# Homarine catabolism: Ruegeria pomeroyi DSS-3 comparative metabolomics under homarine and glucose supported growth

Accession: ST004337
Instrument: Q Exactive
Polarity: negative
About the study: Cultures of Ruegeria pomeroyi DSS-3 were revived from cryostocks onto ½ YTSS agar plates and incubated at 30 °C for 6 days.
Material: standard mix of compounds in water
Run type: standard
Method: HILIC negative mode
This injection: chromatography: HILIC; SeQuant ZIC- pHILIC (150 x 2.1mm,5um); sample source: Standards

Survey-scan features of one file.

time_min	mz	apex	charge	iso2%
20.95	91.0289	8.9e5	-	-
20.98	80.9639	4.3e5	-	-
21.17	82.0286	4.8e5	-	-
21.18	61.9871	6.2e5	-	-
21.18	81.0445	5.5e5	-	-
21.23	61.9870	6.9e5	-	-
21.24	80.9639	4.0e5	-	-
21.26	122.0348	6.0e5	-	-
21.40	91.0289	8.7e5	-	-
21.40	68.0129	8.6e5	-	-
21.40	136.0506	7.7e5	-	-
21.40	81.0445	6.0e5	-	-
21.40	82.0286	5.9e5	-	-
21.40	134.0349	5.5e5	1	-
21.40	112.9844	4.2e5	-	-
21.40	66.0085	4.2e5	-	-
21.40	86.0235	3.8e5	-	-
21.40	124.0505	3.7e5	-	-
21.41	132.0556	1.0e6	-	-
21.48	80.9639	4.1e5	-	-
21.55	132.9832	3.7e5	-	-
21.63	80.9639	4.0e5	-	-
21.66	132.0556	1.2e6	-	-
21.66	91.0289	9.5e5	-	-
21.66	92.0242	6.4e5	-	-
21.66	120.0555	5.7e5	-	-
21.66	82.0286	5.6e5	-	-
21.80	132.0556	9.1e5	-	-
21.82	68.0129	8.3e5	-	-
21.82	82.0286	5.7e5	-	-
21.82	92.0242	5.3e5	-	-
21.85	80.9639	3.8e5	-	-
21.87	61.9871	6.8e5	-	-
21.91	132.0556	8.7e5	-	-
21.93	61.9870	7.0e5	-	-
21.99	91.0289	7.7e5	-	-
22.05	132.0556	1.2e6	-	-
22.05	82.0286	6.2e5	1	-
22.05	81.0445	5.4e5	1	-
22.13	68.0129	8.4e5	-	-
22.18	132.0556	8.3e5	-	-
22.24	65.0132	6.0e5	-	-
22.25	75.0075	4.1e5	-	-
22.30	122.0348	6.4e5	-	-
22.36	82.0286	5.3e5	-	-
22.38	61.9871	7.6e5	-	-
22.43	82.0285	5.8e5	-	-
22.43	81.0445	5.4e5	-	-
22.43	80.9639	4.2e5	-	-
22.47	81.0445	4.5e5	-	-
22.53	80.9639	4.2e5	-	-
22.58	132.0556	1.4e6	-	-
22.58	136.0505	7.7e5	-	-
22.58	82.0286	7.5e5	-	-
22.58	122.0348	7.5e5	-	-
22.58	131.0353	5.0e5	-	-
22.60	81.0445	5.5e5	-	-
22.69	92.0242	6.5e5	1	-
22.72	81.0445	4.9e5	-	-
22.72	130.0399	3.8e5	-	-
22.84	132.0556	9.8e5	-	-
22.88	92.0241	6.4e5	-	-
22.88	82.0286	5.8e5	-	-
22.88	107.0239	4.8e5	-	-
22.95	81.0445	4.8e5	-	-
22.98	132.0556	1.3e6	-	-
23.00	61.9870	5.5e5	-	-
23.06	61.9871	6.0e5	-	-
23.06	80.9639	5.7e5	-	-
23.06	121.0396	5.1e5	-	-
23.09	91.0289	1.3e6	-	-
23.09	92.0242	9.6e5	-	-
23.15	94.9918	3.9e5	-	-
23.17	74.9925	2.0e6	-	-
23.17	98.0235	7.7e5	-	-
23.17	95.0238	7.2e5	-	-
23.17	125.0345	6.5e5	-	-
23.17	81.0445	5.8e5	-	-
23.17	112.9844	5.0e5	-	-
23.17	132.9832	5.0e5	-	-
23.17	111.0188	4.9e5	-	-
23.17	137.0346	4.6e5	-	-
23.23	98.0235	8.8e5	-	-
23.23	82.0286	8.7e5	-	-
23.25	81.0445	6.1e5	-	-
23.25	61.9871	6.0e5	-	-
23.28	107.0239	8.0e5	-	-
23.29	66.0085	6.7e5	-	-
23.29	108.0191	6.7e5	-	-
23.29	121.0396	6.2e5	-	-
23.29	112.9844	5.1e5	-	-
23.31	91.0289	1.6e6	-	-
23.31	98.0235	1.2e6	-	-
23.31	125.0345	9.1e5	-	-
23.32	65.0133	1.4e6	-	-
23.32	107.0239	1.1e6	-	-
23.32	95.0238	8.9e5	-	-
23.32	132.9833	4.9e5	-	-
23.37	65.0133	1.1e6	-	-
23.45	113.0345	5.9e5	-	-
23.45	123.0189	3.7e5	-	-
23.46	66.0085	1.2e6	-	-
23.46	65.9973	7.8e5	-	-
23.46	131.0353	5.8e5	-	-
23.48	132.0557	1.6e6	-	-
23.48	95.0238	1.1e6	-	-
23.48	111.0188	8.4e5	-	-
23.48	80.9639	7.2e5	-	-
23.48	105.0446	6.5e5	-	-
23.53	107.0351	2.4e6	-	-
23.53	132.0557	1.8e6	-	-
23.53	163.0617	1.0e6	-	-
23.53	93.0082	7.1e5	-	-
23.53	131.0353	6.9e5	-	-
23.53	123.0189	6.4e5	-	-
23.53	84.0078	4.2e5	-	-
23.54	107.0239	1.5e6	-	-
23.54	134.0349	1.5e6	-	-
23.54	145.0510	1.2e6	-	-
23.54	108.0191	1.1e6	-	-
23.54	121.0396	1.0e6	1	-
23.54	97.0395	8.3e5	-	-
23.54	75.0075	7.8e5	-	-
23.54	81.0446	7.8e5	-	-
23.54	140.0455	6.9e5	-	-
23.54	120.0556	6.6e5	-	-
23.54	69.0082	6.2e5	-	-
23.54	138.0663	4.5e5	-	-
23.60	90.0085	5.5e5	-	-
23.60	94.9918	4.8e5	-	-
23.65	107.0239	2.3e6	-	-
23.65	112.9844	7.3e5	-	-
23.67	106.0399	7.3e6	-	-
23.67	65.0133	2.4e6	-	-
23.67	92.0242	2.0e6	-	-
23.67	82.0286	2.0e6	-	-
23.67	86.0235	1.8e6	1	-
23.67	66.0085	1.8e6	-	-
23.67	121.0396	1.2e6	-	-
23.67	97.0395	1.2e6	-	-
23.67	137.0346	1.1e6	-	-
23.67	74.0235	1.1e6	-	-
23.67	75.0075	1.1e6	-	-
23.67	150.0664	1.0e6	1	-
23.67	69.0082	9.4e5	-	-
23.67	81.0446	9.2e5	-	-
23.67	105.0446	9.1e5	-	-
23.67	121.0508	7.1e5	-	-
23.67	94.0286	6.2e5	-	-
23.67	82.0398	5.4e5	-	-
23.67	133.0509	5.2e5	-	-
23.67	110.0236	4.4e5	-	-
23.71	119.0239	8.8e5	1	-
23.71	72.0079	4.0e5	-	-
23.73	107.0239	2.1e6	-	-
23.73	111.0188	1.3e6	-	-
23.73	96.0079	1.1e6	-	-
23.73	113.0345	1.1e6	1	-
23.73	93.0082	9.5e5	-	-
23.73	123.0189	8.6e5	-	-
23.73	118.0399	6.7e5	1	-
23.81	121.0396	1.2e6	-	-
23.81	61.9873	8.9e5	-	-
23.82	119.0239	9.0e5	-	-
23.82	93.0082	7.6e5	-	-
23.85	107.0239	1.9e6	-	-
23.85	86.0235	1.5e6	-	-
23.87	107.0354	1.5e6	-	-
23.87	72.9919	8.4e5	-	-
23.87	73.0157	8.3e5	-	-
23.87	112.9844	6.2e5	-	-
23.89	90.9701	1.6e6	-	-
23.92	75.0075	1.1e6	-	-
23.96	91.0289	2.7e6	-	-
23.96	148.0507	2.2e6	-	-
23.96	124.0505	1.1e6	-	-
23.96	175.0618	9.4e5	-	-
23.96	130.0400	7.0e5	1	-
23.96	123.0553	6.6e5	-	-
23.96	131.0353	6.1e5	-	-
23.96	162.0665	6.0e5	1	-
23.96	160.0508	5.9e5	-	-
23.96	133.0397	5.3e5	-	-
23.96	173.0461	5.1e5	-	-
23.98	86.0235	1.8e6	-	-
23.98	76.9868	1.6e6	-	-
23.98	66.0085	1.6e6	-	-
23.98	113.0345	1.3e6	-	-
23.98	97.0395	1.2e6	-	-
23.98	75.0075	1.1e6	-	-
23.98	110.0348	1.1e6	-	-
23.98	81.0446	9.8e5	-	-
23.98	139.0503	7.4e5	1	-
23.98	84.0079	6.6e5	-	-
23.99	72.9919	9.3e5	-	-
23.99	80.9640	8.8e5	-	-
23.99	191.0568	5.8e5	-	-
24.04	75.0075	1.0e6	-	-
24.04	73.0157	1.0e6	-	-
24.09	80.9640	8.0e5	-	-
24.12	82.0286	2.1e6	-	-
24.12	66.0085	1.7e6	-	-
24.12	75.0075	1.5e6	-	-
24.12	113.0345	1.3e6	-	-
24.12	93.0082	1.0e6	-	-
24.12	123.0189	9.1e5	-	-
24.12	84.0079	6.3e5	-	-
24.12	94.0286	6.2e5	-	-
24.12	193.0725	4.2e5	-	-
24.12	112.0392	4.1e5	-	-
24.13	111.0552	6.0e5	-	-
24.15	74.9926	1.7e6	-	-
24.16	112.0028	4.2e5	-	-
24.18	139.0503	8.3e5	-	-
24.18	135.0190	5.2e5	-	-
24.19	69.0085	8.9e5	-	-
24.21	87.0075	5.1e5	-	-
24.21	176.0458	4.6e5	-	-
24.23	125.0346	2.2e6	-	-
24.23	65.9973	1.9e6	-	-
24.23	73.0157	1.2e6	-	-
24.23	81.0446	9.1e5	-	-
24.23	76.0028	6.8e5	-	-
24.23	112.0028	5.2e5	-	-
24.23	101.0232	4.5e5	-	-
24.24	109.0395	7.0e6	-	-
24.24	75.0075	1.6e6	-	-
24.24	66.0085	1.5e6	-	-
24.24	121.0396	1.4e6	-	-
24.24	61.9871	1.1e6	-	-
24.24	140.0455	9.5e5	-	-
24.24	80.9640	9.4e5	-	-
24.24	100.0028	8.4e5	-	-
24.24	139.0503	8.4e5	-	-
24.24	112.9844	8.1e5	-	-
24.24	153.0297	4.7e5	-	-
24.24	116.0243	3.9e5	-	-
24.26	119.0240	1.2e6	-	-
24.26	149.0459	7.8e5	-	-
24.26	118.0399	7.3e5	-	-
24.26	110.0236	6.6e5	-	-
24.26	94.0286	6.6e5	-	-
24.26	161.0460	6.4e5	-	-
24.26	90.0085	5.3e5	-	-
24.26	151.0504	4.9e5	-	-
24.27	93.0082	1.2e6	-	-
24.27	121.0508	5.6e5	-	-
24.27	182.0564	4.6e5	-	-
24.33	146.0350	6.1e5	-	-
24.35	76.9868	2.1e6	-	-
24.35	73.0157	1.4e6	-	-
24.35	164.0457	1.1e6	-	-
24.35	80.9639	8.7e5	-	-
24.35	135.0190	5.4e5	-	-
24.35	154.0613	5.2e5	-	-
24.39	74.9926	1.7e6	-	-
24.39	124.0505	9.7e5	-	-
24.39	111.0552	6.7e5	-	-
24.42	66.0085	1.6e6	-	-
24.46	137.0458	4.0e5	-	-
24.49	80.9639	8.0e5	-	-
24.52	107.0239	2.5e6	-	-
24.52	85.0031	8.8e5	-	-
24.52	76.0028	6.2e5	-	-
24.52	135.0302	4.4e5	-	-
24.53	122.0349	3.5e6	-	-
24.53	136.0506	2.9e6	-	-
24.53	99.0188	2.1e6	-	-
24.53	96.0079	2.0e6	-	-
24.53	134.0350	1.8e6	-	-
24.53	66.0085	1.7e6	-	-
24.53	140.0455	9.7e5	-	-
24.53	124.0505	9.5e5	-	-
24.53	205.0726	3.8e5	-	-
24.61	130.0400	5.3e5	-	-
24.62	127.0502	7.3e5	-	-
24.64	72.9919	1.3e6	-	-
24.65	66.0085	1.5e6	-	-
24.65	110.0351	1.1e6	1	-
24.70	112.9844	7.6e5	-	-
24.73	93.0082	9.3e5	-	-
24.74	76.9868	1.8e6	-	-
24.74	66.0085	1.4e6	-	-
24.74	73.0157	1.4e6	-	-
24.74	123.0189	9.4e5	1	-
24.74	80.9639	9.2e5	-	-
24.74	117.0180	4.0e5	-	-
24.77	74.9926	1.6e6	-	-
24.77	81.0446	8.9e5	-	-
24.77	166.0614	7.9e5	-	-
24.77	110.0429	4.2e5	-	-
24.79	66.0085	1.5e6	-	-
24.79	149.0347	4.2e5	-	-
24.79	101.0344	3.9e5	-	-
24.80	61.9871	1.1e6	-	-
24.86	74.9926	1.4e6	-	-
24.86	143.0452	4.0e5	-	-
24.91	81.0446	8.6e5	-	-
24.91	179.0567	5.2e5	1	-
24.92	83.0239	9.0e6	-	-
24.92	98.0235	4.1e6	-	-
24.92	107.0239	2.5e6	-	-
24.92	95.0239	2.3e6	-	-
24.92	125.0345	2.2e6	-	-
24.92	92.0242	2.2e6	-	-
24.92	113.0345	1.7e6	-	-
24.92	108.0191	1.7e6	-	-
24.92	137.0346	1.5e6	-	-
24.92	138.0299	1.0e6	-	-
24.92	132.0557	1.0e6	-	-
24.92	140.0455	9.6e5	-	-
24.92	80.9639	8.8e5	-	-
24.94	97.0395	1.4e6	-	-
24.94	121.0396	1.3e6	-	-
24.94	152.0456	1.3e6	-	-
24.94	150.0300	9.3e5	-	-
24.94	178.0615	6.2e5	-	-
24.94	155.0453	5.8e5	-	-
24.95	105.0446	6.9e5	-	-
